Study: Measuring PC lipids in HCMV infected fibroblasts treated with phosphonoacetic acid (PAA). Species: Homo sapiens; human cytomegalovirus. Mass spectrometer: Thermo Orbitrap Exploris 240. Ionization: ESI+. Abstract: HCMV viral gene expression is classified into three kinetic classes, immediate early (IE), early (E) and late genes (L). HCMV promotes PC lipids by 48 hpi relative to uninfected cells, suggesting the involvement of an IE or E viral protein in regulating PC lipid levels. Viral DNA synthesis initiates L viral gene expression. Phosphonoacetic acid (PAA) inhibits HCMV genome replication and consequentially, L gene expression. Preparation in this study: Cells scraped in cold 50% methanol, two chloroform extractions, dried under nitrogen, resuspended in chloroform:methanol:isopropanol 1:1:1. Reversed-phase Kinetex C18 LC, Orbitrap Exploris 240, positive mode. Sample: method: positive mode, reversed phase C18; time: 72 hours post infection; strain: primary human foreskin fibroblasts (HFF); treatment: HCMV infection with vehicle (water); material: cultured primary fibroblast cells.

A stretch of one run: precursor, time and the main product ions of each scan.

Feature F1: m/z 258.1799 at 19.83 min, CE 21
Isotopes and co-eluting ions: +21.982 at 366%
81.094 = 29, 161.179 = 27, 196.005 = 63, 201.008 = 25, 258.179 = 999

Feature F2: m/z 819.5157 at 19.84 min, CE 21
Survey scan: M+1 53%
88.497 = 430, 108.313 = 482, 115.082 = 486, 119.769 = 428, 156.175 = 999
190.488 = 503, 209.514 = 450, 810.971 = 504

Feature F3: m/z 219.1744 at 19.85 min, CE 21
61.938 = 26, 88.016 = 22, 207.113 = 22, 219.174 = 999

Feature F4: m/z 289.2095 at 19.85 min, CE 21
57.177 = 115, 75.830 = 123, 88.112 = 999, 160.643 = 107, 161.700 = 103
164.833 = 112, 172.633 = 115, 173.519 = 113, 183.675 = 129, 185.530 = 99
262.712 = 107

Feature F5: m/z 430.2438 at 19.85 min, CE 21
60.081 = 89, 64.977 = 127, 98.984 = 84, 158.964 = 999, 169.152 = 63
360.030 = 85, 430.243 = 830

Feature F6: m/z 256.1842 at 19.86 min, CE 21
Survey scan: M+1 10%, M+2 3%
88.076 = 7, 125.107 = 5, 194.009 = 45, 256.184 = 999

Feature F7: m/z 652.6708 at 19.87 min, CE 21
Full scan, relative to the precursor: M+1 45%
88.112 = 999, 202.090 = 131, 315.819 = 73, 565.565 = 146, 652.672 = 386

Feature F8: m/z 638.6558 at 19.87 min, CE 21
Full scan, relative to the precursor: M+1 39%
94.989 = 195, 102.128 = 999, 103.131 = 296, 122.879 = 230, 218.892 = 193
259.900 = 175, 345.899 = 188, 376.348 = 193, 538.538 = 260, 563.361 = 209
622.783 = 210

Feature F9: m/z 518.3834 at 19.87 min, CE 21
60.575 = 298, 65.707 = 290, 68.348 = 400, 75.576 = 256, 94.334 = 324
107.720 = 306, 124.298 = 284, 128.107 = 999, 128.644 = 291, 132.081 = 318
132.454 = 279, 183.313 = 291, 201.272 = 287, 233.694 = 346, 289.790 = 281

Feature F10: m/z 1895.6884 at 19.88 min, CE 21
181.512 = 999, 189.284 = 734, 199.040 = 804, 200.643 = 919, 216.217 = 840
231.801 = 826, 236.353 = 766, 240.834 = 839, 353.646 = 806, 355.797 = 775
434.314 = 842, 491.561 = 798, 924.495 = 913

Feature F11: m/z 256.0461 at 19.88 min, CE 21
125.107 = 96, 194.009 = 635, 256.046 = 999

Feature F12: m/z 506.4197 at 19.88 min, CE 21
102.128 = 902, 125.991 = 751, 244.158 = 935, 277.288 = 836, 305.178 = 825
362.302 = 955, 460.175 = 809, 474.860 = 999

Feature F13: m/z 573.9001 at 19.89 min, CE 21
61.040 = 999, 184.170 = 948, 246.089 = 938, 402.673 = 871

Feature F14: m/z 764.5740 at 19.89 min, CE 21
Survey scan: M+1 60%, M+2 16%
102.128 = 999, 764.574 = 365

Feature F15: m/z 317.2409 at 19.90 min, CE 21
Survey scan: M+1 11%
51.056 = 92, 64.977 = 88, 102.128 = 999, 102.933 = 83, 130.828 = 90
195.204 = 82

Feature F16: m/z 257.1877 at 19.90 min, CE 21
178.937 = 9, 195.013 = 27, 196.005 = 8, 223.150 = 8, 243.826 = 9
257.188 = 999

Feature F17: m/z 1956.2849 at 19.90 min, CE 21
170.645 = 713, 379.646 = 869, 448.852 = 760, 569.610 = 766, 793.982 = 795
1174.451 = 853, 1188.089 = 999, 1583.893 = 885, 1685.516 = 951

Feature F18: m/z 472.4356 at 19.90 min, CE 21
91.069 = 338, 102.128 = 999, 125.167 = 345, 154.058 = 317, 167.197 = 332
349.179 = 447

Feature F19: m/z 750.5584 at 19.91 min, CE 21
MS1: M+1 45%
88.112 = 999, 750.558 = 556

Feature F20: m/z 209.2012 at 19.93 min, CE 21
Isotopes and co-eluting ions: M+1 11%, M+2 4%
149.023 = 36, 209.201 = 999

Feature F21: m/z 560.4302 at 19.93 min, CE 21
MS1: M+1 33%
69.939 = 407, 89.981 = 405, 93.993 = 483, 111.058 = 471, 149.916 = 410
158.964 = 572, 170.154 = 999, 327.106 = 579, 327.203 = 434, 449.954 = 455

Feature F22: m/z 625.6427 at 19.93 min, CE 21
88.112 = 999, 89.116 = 208, 118.941 = 142, 119.076 = 153, 119.981 = 132
270.735 = 155, 308.300 = 142, 513.258 = 345, 569.314 = 192, 625.638 = 492

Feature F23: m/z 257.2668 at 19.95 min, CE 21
133.047 = 9, 146.884 = 9, 191.857 = 11, 195.013 = 36, 196.006 = 12
203.933 = 8, 257.267 = 999

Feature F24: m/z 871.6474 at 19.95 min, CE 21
99.960 = 83, 183.965 = 83, 200.962 = 79, 203.085 = 410, 209.201 = 999
257.849 = 102, 278.821 = 83, 353.709 = 97, 629.668 = 94

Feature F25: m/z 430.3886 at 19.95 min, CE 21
60.081 = 93, 64.977 = 88, 90.922 = 52, 124.053 = 59, 158.964 = 999
180.779 = 50, 203.085 = 376, 204.910 = 55, 250.999 = 64, 252.812 = 56
360.029 = 90, 430.389 = 84

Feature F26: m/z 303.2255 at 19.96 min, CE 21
88.112 = 161, 102.128 = 999, 124.992 = 69, 154.127 = 63

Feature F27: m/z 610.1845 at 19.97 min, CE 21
74.097 = 157, 98.019 = 104, 112.009 = 98, 146.017 = 96, 178.061 = 94
202.802 = 103, 221.085 = 130, 281.052 = 158, 299.061 = 145, 355.070 = 868
495.207 = 99, 524.525 = 91, 537.534 = 114, 565.172 = 122, 575.905 = 120
577.894 = 110, 610.184 = 999

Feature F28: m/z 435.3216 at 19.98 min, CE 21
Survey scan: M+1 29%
81.076 = 380, 191.118 = 321, 199.151 = 359, 229.278 = 327, 424.424 = 335
435.326 = 999

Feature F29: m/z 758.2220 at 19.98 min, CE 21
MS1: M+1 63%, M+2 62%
86.094 = 25, 149.045 = 82, 173.975 = 26, 221.084 = 85, 225.043 = 48
239.095 = 37, 281.051 = 95, 299.062 = 261, 341.018 = 59, 344.976 = 31
355.070 = 125, 359.028 = 127, 415.036 = 104, 429.089 = 71, 503.107 = 115
653.852 = 25, 674.569 = 26, 758.221 = 999

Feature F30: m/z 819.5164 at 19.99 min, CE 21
134.880 = 576, 156.175 = 999, 266.949 = 593, 302.767 = 585, 358.245 = 776
454.727 = 631

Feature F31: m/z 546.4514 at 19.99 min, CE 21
102.128 = 363, 103.032 = 369, 104.120 = 388, 156.139 = 999, 164.879 = 381
300.112 = 363, 321.097 = 343, 321.876 = 380, 370.005 = 385

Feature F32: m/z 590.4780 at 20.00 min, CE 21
70.996 = 165, 102.128 = 999, 124.872 = 149, 148.833 = 156, 152.851 = 172
206.938 = 150, 215.276 = 142, 330.845 = 208, 415.797 = 166

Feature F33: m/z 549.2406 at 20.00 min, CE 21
91.997 = 675, 102.128 = 796, 338.402 = 720, 413.266 = 999, 430.783 = 700
473.352 = 688

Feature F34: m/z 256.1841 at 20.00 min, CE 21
125.107 = 6, 194.009 = 42, 256.184 = 999

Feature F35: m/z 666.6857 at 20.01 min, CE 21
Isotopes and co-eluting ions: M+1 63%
98.854 = 47, 102.128 = 999, 202.980 = 57, 231.880 = 50, 239.172 = 52
355.032 = 54, 376.828 = 68, 393.213 = 53, 431.230 = 53, 565.566 = 183
666.689 = 122

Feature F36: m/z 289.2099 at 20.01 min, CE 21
56.982 = 96, 88.112 = 999, 89.010 = 120, 103.132 = 97, 161.936 = 99
178.989 = 103

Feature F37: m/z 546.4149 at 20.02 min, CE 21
64.978 = 513, 66.937 = 461, 112.840 = 483, 114.843 = 516, 156.139 = 999
482.333 = 547

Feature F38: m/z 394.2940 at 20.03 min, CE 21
58.037 = 415, 71.086 = 500, 77.073 = 373, 137.016 = 453, 149.023 = 639
150.027 = 615, 151.028 = 781, 209.117 = 999, 319.744 = 384

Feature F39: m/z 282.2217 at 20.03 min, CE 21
50.067 = 34, 74.030 = 35, 90.097 = 38, 103.891 = 41, 144.134 = 36
282.222 = 999

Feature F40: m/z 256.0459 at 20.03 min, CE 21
125.107 = 107, 194.009 = 736, 256.046 = 999

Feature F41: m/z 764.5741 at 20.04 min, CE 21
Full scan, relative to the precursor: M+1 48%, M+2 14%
102.128 = 999, 764.574 = 382

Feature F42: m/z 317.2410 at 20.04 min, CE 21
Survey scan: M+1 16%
102.128 = 999, 203.129 = 81, 208.018 = 76, 275.785 = 83

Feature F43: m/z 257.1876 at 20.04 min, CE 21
113.945 = 8, 133.916 = 9, 151.075 = 8, 179.913 = 9, 182.808 = 10
194.009 = 12, 195.013 = 19, 196.005 = 10, 257.188 = 999

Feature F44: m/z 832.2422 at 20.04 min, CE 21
88.084 = 58, 221.084 = 135, 239.095 = 112, 281.051 = 140, 285.009 = 78
299.062 = 175, 334.988 = 53, 355.070 = 493, 356.135 = 56, 359.031 = 91
415.035 = 64, 429.088 = 62, 453.294 = 53, 832.239 = 999

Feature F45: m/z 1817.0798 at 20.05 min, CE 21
185.680 = 804, 195.540 = 789, 218.934 = 835, 282.919 = 824, 302.502 = 937
314.453 = 782, 377.675 = 822, 424.525 = 915, 1238.007 = 878, 1248.614 = 999

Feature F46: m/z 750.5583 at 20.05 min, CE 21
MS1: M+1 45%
88.112 = 999, 750.558 = 596

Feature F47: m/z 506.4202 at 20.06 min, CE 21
64.977 = 752, 81.873 = 742, 116.107 = 999, 354.665 = 723

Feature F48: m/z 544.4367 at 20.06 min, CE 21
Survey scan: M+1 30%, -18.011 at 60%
85.092 = 436, 100.957 = 446, 112.067 = 385, 180.997 = 402, 227.083 = 999
251.764 = 475, 261.309 = 442, 336.754 = 452, 401.399 = 440, 464.211 = 451

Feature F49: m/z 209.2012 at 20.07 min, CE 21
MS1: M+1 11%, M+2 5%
127.123 = 6, 149.023 = 38, 167.034 = 8, 209.201 = 999

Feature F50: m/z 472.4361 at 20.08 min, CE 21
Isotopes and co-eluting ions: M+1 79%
61.932 = 285, 61.964 = 313, 73.891 = 265, 74.055 = 301, 78.929 = 283
102.128 = 999, 300.154 = 303

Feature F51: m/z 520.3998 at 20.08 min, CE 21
102.128 = 999, 115.898 = 853, 355.004 = 813, 358.897 = 970

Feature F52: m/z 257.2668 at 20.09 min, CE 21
71.974 = 10, 72.037 = 11, 140.903 = 13, 195.013 = 31, 196.005 = 12
211.820 = 10, 236.805 = 9, 257.267 = 999

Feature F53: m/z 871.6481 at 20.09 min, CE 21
112.956 = 107, 127.047 = 93, 199.040 = 89, 209.201 = 999, 325.308 = 104
871.654 = 117

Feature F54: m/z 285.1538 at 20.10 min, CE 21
51.956 = 79, 71.002 = 96, 80.948 = 91, 92.078 = 78, 116.966 = 421
159.013 = 598, 196.041 = 85, 201.060 = 656, 241.091 = 247, 243.107 = 865
285.154 = 999

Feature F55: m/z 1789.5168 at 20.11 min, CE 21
164.550 = 764, 170.275 = 819, 220.414 = 792, 293.223 = 877, 405.590 = 906
457.878 = 999, 488.742 = 822, 492.333 = 805, 521.414 = 821, 983.551 = 841
1020.989 = 792, 1519.474 = 881

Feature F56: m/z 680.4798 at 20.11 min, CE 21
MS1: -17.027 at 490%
88.112 = 999, 115.975 = 476, 169.112 = 481, 242.840 = 455, 256.889 = 498
318.924 = 542, 427.412 = 521, 562.509 = 498

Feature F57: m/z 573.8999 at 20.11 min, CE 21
60.828 = 765, 72.849 = 788, 75.020 = 999, 86.096 = 828, 88.503 = 719
187.590 = 837, 228.102 = 750

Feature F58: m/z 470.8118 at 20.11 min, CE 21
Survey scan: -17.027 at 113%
102.993 = 782, 200.123 = 729, 270.159 = 997, 281.762 = 669, 389.771 = 771
413.267 = 999, 437.368 = 695

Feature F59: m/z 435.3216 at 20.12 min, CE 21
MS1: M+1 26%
64.265 = 234, 67.674 = 220, 72.108 = 247, 75.553 = 220, 78.178 = 250
90.136 = 238, 103.574 = 237, 167.144 = 253, 180.014 = 250, 181.592 = 247
183.361 = 257, 183.441 = 255, 219.551 = 237, 435.326 = 999

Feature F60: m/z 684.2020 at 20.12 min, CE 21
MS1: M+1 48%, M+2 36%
73.047 = 44, 90.037 = 50, 201.854 = 47, 225.043 = 106, 239.095 = 66
281.051 = 42, 299.061 = 83, 337.753 = 43, 341.018 = 158, 355.070 = 296
359.028 = 272, 429.088 = 398, 656.353 = 48, 684.202 = 999

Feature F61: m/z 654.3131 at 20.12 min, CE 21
88.112 = 999, 158.964 = 305, 171.992 = 197, 306.348 = 207, 330.306 = 209
426.732 = 204, 523.783 = 227, 566.567 = 204

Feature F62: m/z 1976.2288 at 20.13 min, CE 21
248.001 = 787, 363.656 = 685, 422.713 = 778, 630.242 = 805, 682.866 = 861
688.345 = 879, 1199.503 = 831, 1439.307 = 808, 1772.885 = 997, 1777.289 = 895
1792.801 = 971, 1867.740 = 999

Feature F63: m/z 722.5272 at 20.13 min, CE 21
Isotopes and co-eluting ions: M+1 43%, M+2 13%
90.896 = 25, 110.068 = 24, 159.882 = 23, 208.834 = 28, 495.264 = 97
551.328 = 177, 607.391 = 254, 663.454 = 263, 722.527 = 999

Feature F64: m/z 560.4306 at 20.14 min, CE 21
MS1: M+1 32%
62.980 = 363, 96.918 = 366, 104.066 = 346, 108.107 = 354, 158.964 = 588
170.154 = 999, 327.331 = 538, 437.410 = 442, 443.059 = 381, 449.897 = 455

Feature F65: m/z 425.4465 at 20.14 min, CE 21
115.853 = 380, 192.068 = 391, 203.204 = 398, 365.790 = 999, 383.802 = 863

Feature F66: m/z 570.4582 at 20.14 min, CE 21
75.932 = 135, 133.086 = 417, 136.883 = 145, 371.227 = 347, 570.458 = 999

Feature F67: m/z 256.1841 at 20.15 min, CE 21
194.009 = 38, 256.184 = 999

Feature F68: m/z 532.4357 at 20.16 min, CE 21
60.043 = 303, 68.972 = 273, 130.107 = 285, 142.122 = 999, 169.168 = 292
411.007 = 275

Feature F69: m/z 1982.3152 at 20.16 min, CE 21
150.023 = 719, 150.749 = 751, 151.023 = 663, 155.350 = 791, 155.882 = 700
181.325 = 732, 209.853 = 851, 413.133 = 888, 467.490 = 796, 560.153 = 999
587.859 = 770, 1425.463 = 894, 1777.770 = 808, 1869.706 = 864

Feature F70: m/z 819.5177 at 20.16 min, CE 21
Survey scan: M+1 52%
138.078 = 662, 142.155 = 755, 156.175 = 852, 213.222 = 902, 625.017 = 999

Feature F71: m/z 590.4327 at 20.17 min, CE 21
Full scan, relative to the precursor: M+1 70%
74.965 = 127, 98.904 = 140, 102.128 = 999, 330.845 = 166, 367.083 = 123
449.488 = 116, 590.431 = 262

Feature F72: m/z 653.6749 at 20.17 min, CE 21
72.984 = 146, 74.931 = 143, 88.112 = 999, 89.115 = 169, 108.914 = 118
140.131 = 140, 309.248 = 125, 516.081 = 140, 653.672 = 257

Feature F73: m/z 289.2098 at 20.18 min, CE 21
53.949 = 119, 56.950 = 116, 88.112 = 999, 134.044 = 119, 139.878 = 112
206.218 = 126

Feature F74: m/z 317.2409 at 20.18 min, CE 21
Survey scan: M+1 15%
60.068 = 83, 61.886 = 83, 102.128 = 999, 103.917 = 79, 203.085 = 414
288.956 = 101
